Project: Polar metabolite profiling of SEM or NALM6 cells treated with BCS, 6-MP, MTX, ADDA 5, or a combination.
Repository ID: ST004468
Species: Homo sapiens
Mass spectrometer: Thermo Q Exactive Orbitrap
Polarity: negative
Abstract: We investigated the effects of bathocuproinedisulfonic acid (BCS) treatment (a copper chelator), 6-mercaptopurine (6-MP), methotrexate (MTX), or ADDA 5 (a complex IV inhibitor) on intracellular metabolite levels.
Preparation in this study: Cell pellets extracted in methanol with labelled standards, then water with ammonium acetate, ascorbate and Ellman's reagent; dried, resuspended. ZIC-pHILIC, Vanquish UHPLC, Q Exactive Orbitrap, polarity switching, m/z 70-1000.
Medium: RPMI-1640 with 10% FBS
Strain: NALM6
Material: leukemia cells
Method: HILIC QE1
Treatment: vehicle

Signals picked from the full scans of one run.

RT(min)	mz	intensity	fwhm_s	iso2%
6.28	193.036	1.0e6	14	-
6.28	301.068	1.0e6	6	-
6.28	274.026	1.0e6	6	-
6.28	254.016	1.0e6	5	-
6.28	116.035	9.4e5	21	-
6.28	187.025	9.2e5	6	-
6.28	381.971	9.0e5	6	-
6.28	595.098	8.8e5	5	-
6.28	299.007	8.1e5	6	-
6.28	307.068	8.0e5	7	-
6.28	263.041	8.0e5	6	-
6.28	219.015	7.9e5	18	-
6.28	271.058	7.8e5	8	-
6.28	385.090	7.7e5	6	-
6.28	188.020	7.1e5	21	-
6.28	587.111	7.0e5	5	-
6.28	348.030	7.0e5	5	-
6.28	256.047	6.9e5	4	-
6.28	303.084	6.6e5	13	-
6.28	273.062	6.5e5	6	-
6.28	112.012	6.5e5	14	-
6.28	465.071	6.4e5	8	-
6.28	127.040	6.3e5	18	-
6.28	429.080	6.1e5	13	-
6.28	311.053	5.9e5	6	-
6.28	376.058	5.6e5	5	-
6.28	380.057	4.9e5	6	-
6.28	178.044	4.8e5	8	-
6.28	313.105	4.7e5	14	-
6.28	125.036	4.7e5	8	-
6.28	408.069	4.5e5	6	-
6.30	518.964	4.4e6	6	-
6.30	431.095	1.5e6	12	-
6.30	113.996	6.0e5	18	-
6.32	593.960	8.5e5	11	-
6.32	419.084	5.3e5	11	-
6.33	85.030	4.3e6	16	-
6.33	333.019	3.3e6	8	-
6.33	130.023	3.0e6	10	-
6.33	116.007	1.0e6	16	-
6.33	297.047	7.9e5	4	-
6.38	142.999	4.4e6	14	-
6.38	180.067	3.7e6	13	-
6.38	135.057	1.6e6	19	-
6.38	123.057	1.3e6	10	-
6.38	213.041	1.3e6	14	-
6.38	149.036	1.3e6	14	-
6.38	121.041	1.3e6	13	-
6.38	150.002	9.8e5	8	-
6.38	107.024	9.4e5	14	-
6.38	183.030	8.7e5	13	-
6.38	171.041	7.5e5	11	-
6.38	169.014	6.4e5	13	-
6.38	317.052	6.0e5	12	-
6.38	244.008	5.7e5	6	-
6.38	192.030	4.8e5	13	-
6.41	255.063	6.3e6	8	-
6.41	175.025	6.0e6	13	-
6.41	407.065	5.8e6	3	-
6.41	304.036	5.8e6	3	-
6.41	145.014	5.6e6	5	-
6.41	190.094	5.5e6	13	-
6.41	123.999	5.2e6	8	-
6.41	177.041	5.2e6	19	-
6.41	485.080	4.8e6	5	-
6.41	233.031	4.8e6	8	-
6.41	322.003	4.8e6	5	-
6.41	321.001	4.4e6	5	-
6.41	323.063	4.3e6	5	-
6.41	228.013	4.2e6	5	-
6.41	335.017	4.2e6	5	-
6.41	275.022	4.2e6	3	-
6.41	431.077	4.0e6	5	-
6.41	278.013	3.9e6	5	-
6.41	218.036	3.9e6	11	-
6.41	269.040	3.9e6	5	-
6.41	390.037	3.4e6	10	-
6.41	228.997	3.3e6	5	-
6.41	275.041	3.3e6	5	44
6.41	289.029	3.2e6	5	-
6.41	106.996	3.0e6	14	-
6.41	247.046	3.0e6	5	-
6.41	230.011	2.9e6	5	-
6.41	188.025	2.8e6	8	-
6.41	586.993	2.7e6	4	-
6.41	201.041	2.6e6	19	-
6.41	245.972	2.6e6	3	-
6.41	125.025	2.3e6	18	-
6.41	137.036	2.3e6	21	-
6.41	192.052	2.3e6	13	-
6.41	159.030	2.3e6	19	-
6.41	291.009	2.1e6	8	-
6.41	319.988	2.1e6	10	-
6.41	273.073	2.1e6	5	-
6.41	413.067	2.0e6	6	-
6.41	492.068	1.9e6	3	-
6.41	272.089	1.9e6	6	-
6.41	230.067	1.9e6	5	-
6.41	272.003	1.8e6	4	-
6.41	300.019	1.8e6	10	-
